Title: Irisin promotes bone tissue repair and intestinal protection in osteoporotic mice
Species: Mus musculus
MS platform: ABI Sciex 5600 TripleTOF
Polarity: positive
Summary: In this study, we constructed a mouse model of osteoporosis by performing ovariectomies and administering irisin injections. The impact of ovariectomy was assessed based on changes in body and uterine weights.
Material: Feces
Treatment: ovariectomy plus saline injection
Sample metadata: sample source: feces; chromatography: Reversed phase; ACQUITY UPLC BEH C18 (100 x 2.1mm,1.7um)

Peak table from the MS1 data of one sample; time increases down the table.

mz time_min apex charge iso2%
84.0814 12.40 7.8e7 - -
142.1593 12.51 1.7e8 - -
84.0814 12.51 8.3e7 - -
112.1125 12.51 2.4e7 - -
102.1281 12.51 1.6e7 - -
84.0815 12.54 8.0e7 - -
98.0970 12.55 1.4e8 - -
141.1388 12.56 1.1e7 - -
124.0872 12.58 3.5e7 1 -
100.1126 12.59 6.0e8 - -
99.1003 12.59 9.3e6 - -
128.1436 12.60 2.3e8 1 -
142.1593 12.60 1.8e8 1 -
84.0814 12.60 7.9e7 - -
112.1125 12.60 2.5e7 1 -
130.1592 12.60 1.3e7 1 -
100.1125 12.61 6.2e8 1 -
114.1280 12.61 4.5e7 1 -
102.1281 12.61 1.6e7 1 -
98.0970 12.62 1.4e8 - -
124.0872 12.62 5.3e7 - -
86.0971 12.63 1.3e7 - -
162.0764 12.65 2.0e7 1 -
184.9860 12.66 3.4e8 - -
110.0205 12.66 2.4e8 - -
186.9815 12.66 1.5e8 - -
89.5073 12.66 9.4e7 - -
126.0777 12.66 1.1e7 - -
167.0132 12.67 1.0e8 1 -
111.5195 12.67 5.3e7 - -
113.0170 12.67 4.2e7 - -
91.5052 12.67 3.4e7 - -
122.0815 12.67 1.5e7 - -
192.1386 12.67 1.5e7 - -
271.9171 12.67 1.1e7 - -
98.5126 12.68 2.1e8 - -
90.5264 12.68 1.6e8 - -
182.9856 12.68 1.5e8 1 -
125.9866 12.68 6.4e7 1 -
141.9590 12.68 4.3e7 1 -
102.5359 12.68 2.8e7 - -
109.5221 12.68 2.5e7 - -
97.9919 12.68 1.9e7 - -
98.0142 12.68 1.8e7 - -
139.0181 12.68 1.5e7 - -
181.9887 12.68 1.2e7 - -
89.0089 12.68 1.0e7 - -
235.0006 12.68 9.6e6 - -
180.9902 12.68 9.4e6 - -
89.5073 12.69 1.4e8 - -
110.5220 12.69 2.5e7 - -
109.0229 12.69 1.9e7 1 -
223.9889 12.69 1.6e7 1 3
99.0141 12.69 1.3e7 - -
97.5149 12.69 1.3e7 1 5
113.9641 12.74 4.5e7 1 -
154.9906 12.76 8.8e7 1 -
98.5126 12.77 1.7e8 - -
90.5264 12.80 4.4e7 - -
172.9569 12.81 3.0e7 1 28
89.5073 12.90 5.1e7 - -
169.9778 12.90 9.2e6 - -
145.0356 12.91 3.3e7 - -
81.5212 12.91 2.1e7 - -
199.9884 12.91 1.5e7 - -
89.5073 12.95 4.4e7 - -
143.0399 12.97 1.3e7 1 -
158.9617 12.98 3.5e7 - -
171.9934 12.98 2.8e7 1 1
89.5073 13.01 4.2e7 - -
113.9640 13.05 3.9e7 - -
99.0809 13.08 4.3e7 - -
90.5265 13.12 3.5e7 - -
81.0706 13.14 1.7e7 - -
90.5264 13.19 3.5e7 - -
81.0706 13.19 2.4e7 - -
98.5126 13.24 6.8e7 - -
113.9641 13.25 3.9e7 - -
99.0809 13.26 7.0e7 - -
98.5126 13.29 5.6e7 - -
90.5264 13.35 3.1e7 - -
99.0809 13.36 8.6e7 - -
81.0706 13.53 3.7e7 - -
81.0706 13.56 3.9e7 - -
113.9641 13.58 2.5e7 - -
99.0809 13.59 1.1e8 - -
81.0706 13.67 4.0e7 - -
158.9617 13.75 2.8e7 - -
90.5266 13.75 2.8e7 - -
81.0706 13.85 4.3e7 - -
113.9641 13.85 1.7e7 - -
141.9589 13.85 1.6e7 - -
99.0809 13.86 1.2e8 1 -
99.0809 13.91 1.2e8 - -
81.0706 13.98 4.3e7 - -
81.0706 14.06 4.1e7 - -
90.5264 14.08 2.8e7 - -
90.5264 14.23 2.9e7 - -
81.0706 14.27 3.9e7 - -
81.0706 14.31 3.9e7 - -
99.0809 14.36 1.1e8 1 -
158.9617 14.48 2.0e7 - -
81.0706 14.53 3.9e7 - -
90.5265 14.58 3.0e7 - -
99.0809 14.64 1.1e8 - -
99.0809 14.77 1.1e8 - -
90.5265 14.79 3.1e7 - -
